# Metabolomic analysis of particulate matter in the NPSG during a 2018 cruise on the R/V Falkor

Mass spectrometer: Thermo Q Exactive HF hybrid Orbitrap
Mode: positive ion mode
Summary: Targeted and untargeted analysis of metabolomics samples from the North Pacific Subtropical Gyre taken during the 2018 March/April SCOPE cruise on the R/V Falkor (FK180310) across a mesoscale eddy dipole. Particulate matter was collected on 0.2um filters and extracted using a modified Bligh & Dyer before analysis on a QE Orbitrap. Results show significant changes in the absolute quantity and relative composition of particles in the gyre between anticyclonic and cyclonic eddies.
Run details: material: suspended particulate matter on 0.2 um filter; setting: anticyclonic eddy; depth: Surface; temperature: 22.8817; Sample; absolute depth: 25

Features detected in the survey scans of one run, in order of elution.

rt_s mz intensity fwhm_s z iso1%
308 367.173 1.8e5 5 - -
308 383.204 1.6e5 7 - -
308 225.207 1.6e5 59 - -
308 343.173 1.6e5 111 - -
308 161.999 1.6e5 5 - -
308 385.184 1.6e5 15 - -
308 311.185 1.5e5 103 - -
308 355.173 1.5e5 5 - -
308 153.102 1.4e5 15 - -
308 297.169 1.4e5 223 - -
308 411.989 1.3e5 5 - -
308 309.168 1.3e5 9 - -
308 237.112 1.2e5 37 - -
308 399.199 1.2e5 99 - -
308 281.137 1.2e5 71 - -
308 224.128 1.1e5 426 - -
308 149.082 1.1e5 13 - -
308 339.179 1.1e5 23 - -
308 381.189 1.1e5 7 - -
308 427.231 1.1e5 7 - -
308 387.200 1.0e5 193 - -
308 247.166 1.0e5 238 - -
308 167.118 9.5e4 9 - -
308 295.115 9.3e4 8 - -
308 268.154 8.9e4 359 - -
308 385.221 8.8e4 25 - -
308 183.113 8.7e4 183 - -
309 103.956 7.7e4 113 - -
311 77.073 8.4e4 17 - -
313 401.125 3.7e5 15 - -
313 151.144 2.9e5 14 - -
313 429.005 9.8e4 20 - -
313 476.286 6.6e4 8 - -
314 106.065 9.4e4 164 - -
314 462.270 6.0e4 9 - -
315 237.911 9.6e4 215 - -
315 466.265 6.4e4 14 - -
315 167.143 5.9e4 37 - -
315 73.532 5.8e4 11 - -
315 197.122 5.5e4 7 - -
315 184.105 5.3e4 7 - -
316 313.126 6.7e4 7 - -
316 256.155 5.8e4 7 - -
316 478.301 5.4e4 17 - -
317 200.128 6.1e4 9 - -
317 290.269 6.0e4 12 - -
317 197.008 6.9e4 51 - -
318 410.275 7.1e4 34 - -
319 244.191 6.7e4 116 - -
320 275.149 7.8e4 193 - -
320 198.113 6.7e4 42 - -
320 332.243 6.0e4 25 - -
320 184.097 5.9e4 7 - -
320 315.143 5.4e4 14 - -
321 241.143 1.9e5 449 - -
321 241.154 1.2e5 369 - -
321 167.118 7.7e4 12 - -
321 221.117 7.1e4 15 - -
321 131.163 6.1e4 11 - -
321 397.183 5.6e4 6 - -
322 184.064 2.3e5 16 - -
322 103.051 7.1e4 18 - -
322 119.069 5.7e4 5 - -
323 184.170 2.6e5 447 - -
323 233.089 2.1e5 10 - -
323 234.134 2.0e5 368 - -
323 151.112 1.7e5 464 - -
323 325.201 9.4e4 345 - -
323 134.033 9.1e4 14 - -
323 432.259 8.9e4 266 - -
323 159.117 7.4e4 10 - -
323 448.291 7.1e4 11 - -
323 228.092 7.1e4 7 - -
323 140.143 6.3e4 7 - -
323 427.231 5.7e4 9 - -
323 330.227 5.7e4 12 - -
324 378.212 2.7e5 435 - -
324 116.052 2.2e5 15 - -
324 149.133 9.0e4 459 - -
324 253.180 8.8e4 456 - -
324 335.190 8.6e4 329 - -
324 166.071 5.9e4 20 - -
324 216.123 5.8e4 14 - -
324 462.269 5.3e4 5 - -
325 96.089 5.6e4 7 - -
326 309.169 6.5e4 10 - -
326 137.107 5.7e4 5 - -
327 98.069 9.5e4 451 - -
327 284.149 6.9e4 10 - -
327 313.126 6.2e4 8 - -
328 338.217 1.4e5 351 - -
328 163.112 1.1e5 416 - -
328 259.118 6.8e4 24 - -
328 84.081 6.1e4 9 - -
328 494.296 6.1e4 8 - -
328 373.093 5.9e4 7 - -
329 237.148 1.5e5 316 - -
329 196.133 1.3e5 279 - -
329 404.264 1.3e5 122 - -
329 316.175 1.2e5 419 - -
329 269.175 1.2e5 378 - -
329 295.190 9.8e4 110 - -
329 243.159 7.1e4 20 - -
329 339.179 5.9e4 6 - -
330 239.164 1.2e5 358 - -
330 231.123 8.2e4 140 - -
330 339.142 5.8e4 4 - -
330 103.087 5.5e4 17 - -
331 135.117 1.2e5 453 - -
331 165.988 7.9e4 11 - -
331 362.254 7.7e4 45 - -
331 83.050 7.0e4 101 - -
331 73.532 6.3e4 15 - -
332 183.016 1.6e5 20 - -
332 119.992 1.2e5 16 - -
332 154.123 1.1e5 434 - -
332 113.071 6.1e4 7 - -
333 197.117 2.4e5 459 - -
333 145.986 1.7e5 227 - -
333 192.102 1.1e5 438 - -
333 157.170 1.1e5 54 - -
333 448.254 1.1e5 119 - -
333 177.091 9.7e4 265 - -
333 169.050 7.9e4 22 - -
333 448.291 7.6e4 11 - -
333 391.284 7.5e4 12 - -
333 167.118 7.5e4 4 - -
333 476.285 7.0e4 15 - -
333 184.105 6.3e4 13 - -
334 350.217 2.9e5 387 - -
334 392.228 2.7e5 328 - -
334 123.117 2.5e5 422 - -
334 364.197 1.3e5 126 - -
334 177.127 1.3e5 425 - -
334 341.196 1.3e5 249 - -
334 147.984 9.1e4 126 - -
334 319.195 8.6e4 168 - -
334 355.174 8.1e4 39 - -
334 100.937 7.7e4 9 - -
334 288.217 7.7e4 27 - -
334 142.123 6.8e4 10 - -
335 204.123 3.8e5 35 - -
335 324.202 3.0e5 268 - -
335 308.170 2.3e5 264 - -
335 274.165 2.2e5 422 - -
335 253.143 1.7e5 465 - -
335 436.254 1.6e5 195 - -
335 209.154 8.6e4 454 - -
335 299.185 8.2e4 257 - -
335 256.154 6.5e4 7 - -
335 362.181 6.4e4 14 - -
335 359.206 6.2e4 21 - -
336 362.217 3.9e5 428 - -
336 179.107 3.2e5 469 - -
336 95.024 2.1e5 546 - -
336 332.207 2.1e5 385 - -
336 86.097 1.4e5 31 - -
336 95.050 1.2e5 429 - -
336 227.212 1.2e5 288 - -
336 226.107 9.4e4 349 - -
336 165.127 9.1e4 455 - -
336 376.196 8.9e4 279 - -
336 222.149 8.3e4 218 - -
336 315.142 8.0e4 13 - -
336 101.079 7.5e4 247 - -
336 492.280 6.6e4 11 - -
336 330.264 5.9e4 4 - -
336 161.132 5.7e4 6 - -
336 364.233 3.6e5 387 - -
336 322.186 3.2e5 319 - -
336 282.279 2.6e5 369 - -
336 195.138 2.5e5 457 - -
336 157.086 2.0e5 364 - -
336 283.154 1.8e5 378 - -
336 154.086 1.7e5 485 - -
336 285.170 1.5e5 399 - -
336 394.244 1.4e5 259 - -
336 408.223 1.3e5 310 - -
336 241.107 1.2e5 359 - -
336 388.233 9.7e4 110 - -
336 271.190 9.2e4 203 - -
336 113.096 9.2e4 280 - -
336 280.263 8.8e4 372 - -
336 243.207 8.3e4 30 - -
336 313.143 7.9e4 29 - -
336 172.116 7.4e4 16 - -
336 172.133 6.6e4 17 - -
337 276.196 2.3e5 324 - -
337 125.082 2.3e5 245 - -
337 215.128 2.2e5 450 - -
337 243.123 2.1e5 406 - -
337 257.138 1.7e5 350 - -
337 93.070 1.7e5 461 - -
337 320.170 1.6e5 260 - -
337 302.160 1.4e5 430 - -
337 287.148 1.3e5 262 - -
337 199.133 1.2e5 64 - -
337 390.212 1.1e5 87 - -
337 280.175 1.0e5 316 - -
337 285.030 1.0e5 218 - -
